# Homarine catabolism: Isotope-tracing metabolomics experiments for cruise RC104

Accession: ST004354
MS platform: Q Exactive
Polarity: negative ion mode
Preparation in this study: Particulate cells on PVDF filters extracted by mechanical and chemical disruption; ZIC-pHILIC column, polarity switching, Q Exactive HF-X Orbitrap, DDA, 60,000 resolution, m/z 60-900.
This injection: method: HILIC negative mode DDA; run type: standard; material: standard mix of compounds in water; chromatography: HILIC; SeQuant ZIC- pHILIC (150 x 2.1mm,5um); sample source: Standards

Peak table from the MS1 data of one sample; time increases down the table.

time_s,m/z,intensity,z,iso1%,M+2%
764,257.947,1.6e4,-,-,-
764,215.993,1.5e4,-,-,-
766,211.280,3.0e4,-,-,-
766,212.132,2.9e4,-,-,-
766,293.176,1.8e4,-,-,-
766,212.123,1.6e4,-,-,-
767,61.005,1.2e4,-,-,-
767,114.055,9.6e3,-,-,-
768,116.071,1.6e4,-,-,-
770,144.056,2.5e4,-,-,-
770,130.050,1.7e4,-,-,-
770,250.922,1.4e4,-,-,-
770,158.963,1.0e4,-,-,-
771,238.948,1.8e4,-,-,-
771,179.941,1.4e4,-,-,-
771,264.911,1.4e4,-,-,-
771,340.916,1.4e4,-,-,-
772,211.280,3.4e4,-,-,-
772,130.086,1.8e4,-,-,-
772,256.423,1.6e4,-,-,-
773,131.035,3.1e4,-,-,-
773,138.913,1.2e4,-,-,-
775,94.992,2.8e4,-,-,-
775,105.988,1.5e4,-,-,-
775,212.026,1.2e4,-,-,-
775,94.029,9.7e3,-,-,-
776,94.963,4.9e4,-,-,-
776,61.025,2.0e4,-,-,-
778,90.008,1.6e4,-,-,-
778,127.050,1.2e4,-,-,-
778,96.911,1.2e4,-,-,-
778,100.003,1.1e4,-,-,-
779,121.028,4.1e4,-,-,-
779,212.236,3.1e4,-,-,-
779,165.018,2.3e4,-,-,-
779,154.086,1.5e4,-,-,-
779,143.070,1.5e4,-,-,-
779,184.007,1.4e4,-,-,-
779,146.035,1.1e4,-,-,-
779,212.362,1.1e4,-,-,-
780,211.280,4.0e4,-,-,-
780,212.874,3.8e4,-,-,-
780,135.982,3.7e4,-,-,-
780,71.013,3.6e4,-,-,-
780,116.006,2.0e4,-,-,-
780,160.051,1.6e4,-,-,-
781,233.934,1.3e4,-,-,-
782,134.987,1.8e4,-,-,-
782,112.039,1.2e4,-,-,-
782,239.140,9.5e3,-,-,-
784,255.923,2.4e4,-,-,-
784,227.201,1.1e4,-,-,-
785,208.949,2.5e4,-,-,-
786,211.067,1.3e4,-,-,-
786,117.091,1.1e4,-,-,-
786,254.425,1.0e4,-,-,-
787,103.002,2.2e4,-,-,-
787,61.004,1.6e4,-,-,-
787,316.901,1.2e4,-,-,-
787,249.966,1.1e4,-,-,-
788,63.991,1.6e4,-,-,-
788,242.933,1.3e4,-,-,-
788,139.974,1.1e4,-,-,-
790,481.000,1.8e4,-,-,-
790,250.922,1.5e4,-,-,-
790,215.993,1.4e4,-,-,-
790,184.007,1.4e4,-,-,-
790,261.913,1.3e4,-,-,-
790,301.924,1.2e4,-,-,-
790,319.885,1.2e4,-,-,-
790,327.057,1.1e4,-,-,-
791,152.039,2.6e4,-,-,-
791,220.944,1.9e4,-,-,-
791,192.976,1.2e4,-,-,-
791,160.949,1.2e4,-,-,-
791,171.019,1.1e4,-,-,-
792,150.958,5.8e4,-,-,-
792,131.035,2.9e4,-,-,-
792,61.115,2.4e4,-,-,-
792,212.026,1.5e4,-,-,-
792,61.004,1.4e4,-,-,-
792,425.081,1.4e4,-,-,-
792,271.901,1.2e4,-,-,-
792,310.897,1.2e4,-,-,-
792,138.030,1.2e4,-,-,-
794,208.949,3.0e4,-,-,-
794,92.974,1.5e4,-,-,-
794,135.960,1.2e4,-,-,-
794,157.011,1.2e4,-,-,-
795,89.023,5.1e4,-,-,-
795,211.279,4.4e4,-,-,-
795,212.018,3.0e4,-,-,-
795,152.970,1.1e4,-,-,-
796,75.007,6.8e4,-,-,-
796,145.051,6.0e4,-,-,-
796,95.024,4.0e4,-,-,-
796,264.412,1.6e4,-,-,-
796,135.030,1.3e4,-,-,-
796,98.035,1.2e4,-,-,-
796,94.003,1.1e4,-,-,-
796,161.082,1.1e4,-,-,-
797,172.993,3.5e4,-,-,-
797,133.059,1.1e4,-,-,-
798,61.017,6.7e4,-,-,-
798,61.036,3.5e4,-,-,-
798,152.954,1.3e4,-,-,-
798,158.955,9.5e3,-,-,-
800,134.035,4.6e4,-,-,-
800,65.997,2.6e4,-,-,-
800,250.922,2.2e4,-,-,-
800,134.071,2.1e4,-,-,-
800,76.987,2.1e4,-,-,-
800,110.043,1.9e4,-,-,-
800,116.024,1.6e4,-,-,-
800,108.056,1.5e4,-,-,-
800,127.050,1.5e4,-,-,-
800,69.008,1.3e4,-,-,-
800,87.019,1.2e4,-,-,-
800,93.000,1.2e4,-,-,-
800,187.062,1.1e4,-,-,-
801,131.035,5.0e4,-,-,-
801,125.035,2.5e4,-,-,-
801,190.918,2.3e4,-,-,-
801,146.035,1.8e4,-,-,-
801,88.003,1.5e4,-,-,-
801,198.078,1.2e4,-,-,-
801,143.070,1.1e4,-,-,-
801,150.030,1.1e4,-,-,-
802,264.943,2.0e4,-,-,-
802,92.959,1.7e4,-,-,-
802,106.942,1.5e4,-,-,-
802,288.958,1.4e4,-,-,-
803,163.062,3.8e4,-,-,-
803,140.046,1.6e4,-,-,-
803,200.953,1.3e4,-,-,-
803,211.787,1.2e4,-,-,-
805,171.067,3.7e4,-,-,-
805,133.040,1.6e4,-,-,-
805,166.951,1.4e4,-,-,-
805,119.060,1.0e4,-,-,-
805,208.449,1.0e4,-,-,-
806,280.992,1.2e4,-,-,-
806,165.077,1.0e4,-,-,-
806,61.013,1.0e4,-,-,-
807,61.002,1.5e4,-,-,-
807,63.991,1.2e4,-,-,-
807,254.923,1.1e4,-,-,-
807,221.445,1.1e4,-,-,-
809,356.894,1.2e4,-,-,-
809,251.921,1.0e4,-,-,-
810,131.035,4.2e4,-,-,-
810,94.992,3.6e4,-,-,-
810,110.024,1.7e4,-,-,-
810,172.062,1.5e4,-,-,-
811,208.949,3.5e4,-,-,-
811,271.901,1.2e4,-,-,-
811,138.913,1.1e4,-,-,-
811,114.055,9.6e3,-,-,-
812,250.963,1.2e4,-,-,-
812,211.067,1.2e4,-,-,-
814,131.035,4.8e4,-,-,-
814,211.280,4.7e4,-,-,-
814,212.874,3.9e4,-,-,-
814,135.055,2.1e4,-,-,-
814,108.038,1.2e4,-,-,-
814,271.105,1.1e4,-,-,-
815,233.934,1.4e4,-,-,-
815,100.003,1.3e4,-,-,-
816,311.085,1.6e4,-,-,-
816,129.055,1.5e4,-,-,-
816,256.922,1.4e4,-,-,-
816,212.026,1.4e4,-,-,-
816,230.954,1.2e4,-,-,-
816,139.974,1.1e4,-,-,-
816,243.932,1.0e4,-,-,-
816,122.966,9.8e3,-,-,-
817,84.019,1.3e4,-,-,-
817,164.046,1.1e4,-,-,-
819,251.921,1.3e4,-,-,-
820,261.913,2.5e4,-,-,-
820,61.014,2.3e4,-,-,-
820,290.119,1.8e4,-,-,-
820,348.382,1.5e4,-,-,-
820,152.970,1.1e4,-,-,-
820,160.953,1.1e4,-,-,-
820,311.398,1.1e4,-,-,-
820,269.902,9.6e3,-,-,-
821,61.017,6.1e4,-,-,-
821,274.945,1.9e4,-,-,-
821,144.056,1.6e4,-,-,-
821,264.943,1.5e4,-,-,-
821,242.922,1.4e4,-,-,-
821,296.898,1.1e4,-,-,-
821,114.901,1.0e4,-,-,-
822,94.992,3.5e4,-,-,-
822,253.924,1.7e4,-,-,-
822,130.050,1.4e4,-,-,-
822,157.011,1.2e4,-,-,-
824,264.412,1.8e4,-,-,-
824,92.928,1.0e4,-,-,-
824,136.957,1.0e4,-,-,-
824,290.922,1.0e4,-,-,-
824,117.091,1.0e4,-,-,-
825,267.902,1.4e4,-,-,-
825,160.948,1.2e4,-,-,-
825,132.867,1.1e4,-,-,-
825,305.897,1.1e4,-,-,-
826,61.005,1.2e4,-,-,-
826,239.140,1.2e4,-,-,-
828,356.894,1.6e4,-,-,-
828,134.987,1.4e4,-,-,-
828,316.901,1.2e4,-,-,-
828,262.902,1.1e4,-,-,-
829,90.009,2.2e4,-,-,-
829,199.938,1.1e4,-,-,-
829,249.966,1.1e4,-,-,-
830,75.007,6.5e4,-,-,-
830,150.958,4.6e4,-,-,-
830,94.992,3.8e4,-,-,-
830,131.035,2.6e4,-,-,-
830,125.899,1.4e4,-,-,-
830,65.997,1.3e4,-,-,-
830,94.913,1.0e4,-,-,-
830,271.901,9.7e3,-,-,-
831,254.425,1.5e4,-,-,-
831,127.050,1.3e4,-,-,-
831,128.034,1.1e4,-,-,-
831,122.966,1.1e4,-,-,-
831,347.882,1.0e4,-,-,-
831,212.362,9.6e3,-,-,-
832,61.001,8.5e4,-,-,-
832,261.913,1.5e4,-,-,-
832,93.000,1.4e4,-,-,-
832,265.411,1.3e4,-,-,-
832,96.911,1.1e4,-,-,-
834,212.133,2.5e4,-,-,-
834,255.923,2.0e4,-,-,-
834,212.124,1.6e4,-,-,-
834,254.913,1.6e4,-,-,-
835,61.017,6.0e4,-,-,-
835,61.026,1.4e4,-,-,-
835,264.943,1.3e4,-,-,-
836,152.954,9.5e3,-,-,-
838,156.942,5.9e4,-,-,-
838,211.912,4.7e4,-,-,-
838,238.948,1.5e4,-,-,-
839,193.972,2.5e4,-,-,-
839,296.898,1.5e4,-,-,-
839,157.011,1.4e4,-,-,-
839,125.899,1.2e4,-,-,-
839,143.915,1.2e4,-,-,-
840,212.123,1.4e4,-,-,-
840,212.928,1.2e4,-,-,-
840,199.957,1.1e4,-,-,-
840,233.934,1.0e4,-,-,-
841,241.923,1.2e4,-,-,-
841,112.050,9.7e3,-,-,-
842,208.949,3.6e4,-,-,-
842,212.132,2.9e4,-,-,-
842,212.019,2.6e4,-,-,-
842,220.944,1.5e4,-,-,-
844,264.911,1.8e4,-,-,-
844,256.423,1.5e4,-,-,-
844,82.048,9.7e3,-,-,-
845,157.051,3.7e4,-,-,-
845,146.071,2.3e4,-,-,-
845,187.062,1.6e4,-,-,-
845,146.035,1.6e4,-,-,-
845,198.078,1.5e4,-,-,-
845,156.056,1.1e4,-,-,-
845,114.055,1.0e4,-,-,-
845,135.067,1.0e4,-,-,-
846,61.017,8.1e4,-,-,-
846,134.988,1.7e4,-,-,-
846,61.003,1.5e4,-,-,-
846,173.083,1.3e4,-,-,-
846,127.050,1.1e4,-,-,-
848,150.958,5.2e4,-,-,-
848,94.992,4.1e4,-,-,-
848,61.998,2.7e4,-,-,-
848,257.947,1.6e4,-,-,-
848,255.413,1.0e4,-,-,-
849,131.035,4.6e4,-,-,-
849,112.039,1.9e4,-,-,-
849,138.030,1.5e4,-,-,-
849,138.913,1.1e4,-,-,-
850,174.940,4.2e4,-,-,-
850,340.916,1.6e4,-,-,-
850,66.008,1.4e4,-,-,-
851,121.028,3.6e4,-,-,-
851,133.032,3.2e4,-,-,-
851,132.867,1.3e4,-,-,-
851,242.922,1.0e4,-,-,-
853,211.280,4.2e4,-,-,-
853,319.885,1.5e4,-,-,-
853,311.897,1.1e4,-,-,-
853,63.961,1.0e4,-,-,-
854,261.913,1.3e4,-,-,-
855,248.973,2.0e4,-,-,-
855,157.011,2.0e4,-,-,-
855,96.910,9.5e3,-,-,-
856,194.930,3.8e4,-,-,-
856,92.959,1.6e4,-,-,-
856,150.937,1.3e4,-,-,-
856,130.086,1.3e4,-,-,-
858,98.966,5.7e4,-,-,-
858,463.010,2.4e4,-,-,-
858,98.035,1.4e4,-,-,-
859,134.035,8.8e4,-,-,-
859,122.035,8.2e4,-,-,-
859,131.035,7.1e4,-,-,-
859,163.062,6.8e4,-,-,-
859,118.040,6.3e4,-,-,-
859,133.051,6.3e4,-,-,-
859,157.051,5.7e4,-,-,-
859,175.062,5.6e4,-,-,-
859,159.067,4.8e4,-,-,-
859,147.067,4.5e4,-,-,-
859,186.078,4.1e4,-,-,-
859,93.008,3.8e4,-,-,-
859,61.036,3.6e4,-,-,-
859,90.008,3.4e4,-,-,-
859,144.056,3.2e4,-,-,-
859,133.040,3.1e4,-,-,-
859,108.019,3.0e4,-,-,-
859,123.019,2.3e4,-,-,-
859,161.046,2.2e4,-,-,-
859,164.046,2.2e4,-,-,-
859,202.073,2.0e4,-,-,-
859,135.055,2.0e4,-,-,-
859,190.073,2.0e4,-,-,-
859,174.067,1.9e4,-,-,-
859,139.050,1.3e4,-,-,-
859,151.050,1.2e4,-,-,-
859,63.991,1.2e4,-,-,-
859,108.038,1.2e4,-,-,-
860,61.115,2.1e4,-,-,-
860,173.046,1.8e4,-,-,-
860,172.062,1.8e4,-,-,-
860,133.059,1.2e4,-,-,-
860,127.050,1.0e4,-,-,-
861,61.003,1.4e4,-,-,-
863,160.948,1.1e4,-,-,-
864,140.045,1.3e4,-,-,-
864,166.061,1.2e4,-,-,-
865,150.958,5.1e4,-,-,-
865,94.992,4.3e4,-,-,-
865,121.028,3.5e4,-,-,-
865,252.921,3.2e4,-,-,-
865,196.928,2.0e4,-,-,-
865,268.899,1.8e4,-,-,-
865,292.914,1.5e4,-,-,-
866,152.917,6.4e4,-,-,-
866,98.963,3.4e4,-,-,-
866,176.932,2.6e4,-,-,-
866,423.030,2.0e4,-,-,-
866,195.931,2.0e4,-,-,-
866,61.005,1.5e4,-,-,-
866,76.987,1.1e4,-,-,-
867,253.922,1.2e4,-,-,-
869,118.941,4.8e4,-,-,-
869,106.942,3.3e4,-,-,-
869,97.958,2.4e4,-,-,-
869,234.923,1.7e4,-,-,-
869,206.162,1.5e4,-,-,-
869,157.010,1.3e4,-,-,-
869,115.002,1.3e4,-,-,-
869,134.987,1.1e4,-,-,-
870,194.930,6.6e4,-,-,-
870,210.908,2.7e4,-,-,-
871,241.923,1.6e4,-,-,-
871,203.056,1.5e4,-,-,-
871,63.991,1.3e4,-,-,-
871,211.067,1.3e4,-,-,-
871,117.091,1.3e4,-,-,-
871,119.060,1.1e4,-,-,-
872,243.433,1.1e4,-,-,-
874,101.060,7.4e4,-,-,-
874,152.954,1.5e4,-,-,-
874,160.051,1.3e4,-,-,-
874,195.947,1.1e4,-,-,-
874,116.079,9.7e3,-,-,-
876,94.992,5.8e4,-,-,-
876,212.237,3.4e4,-,-,-
876,194.969,1.4e4,-,-,-
876,143.915,1.4e4,-,-,-
877,211.787,1.5e4,-,-,-
877,132.019,1.3e4,-,-,-
878,179.941,1.7e4,-,-,-
878,239.140,1.4e4,-,-,-
880,118.004,1.9e4,-,-,-
880,157.011,1.5e4,-,-,-
880,61.026,1.2e4,-,-,-
881,105.988,1.2e4,-,-,-
882,73.028,5.6e4,-,-,-
882,206.954,2.1e4,-,-,-
882,95.975,1.0e4,-,-,-
884,166.974,7.1e4,-,-,-
884,75.007,5.7e4,-,-,-
884,78.958,5.5e4,-,-,-
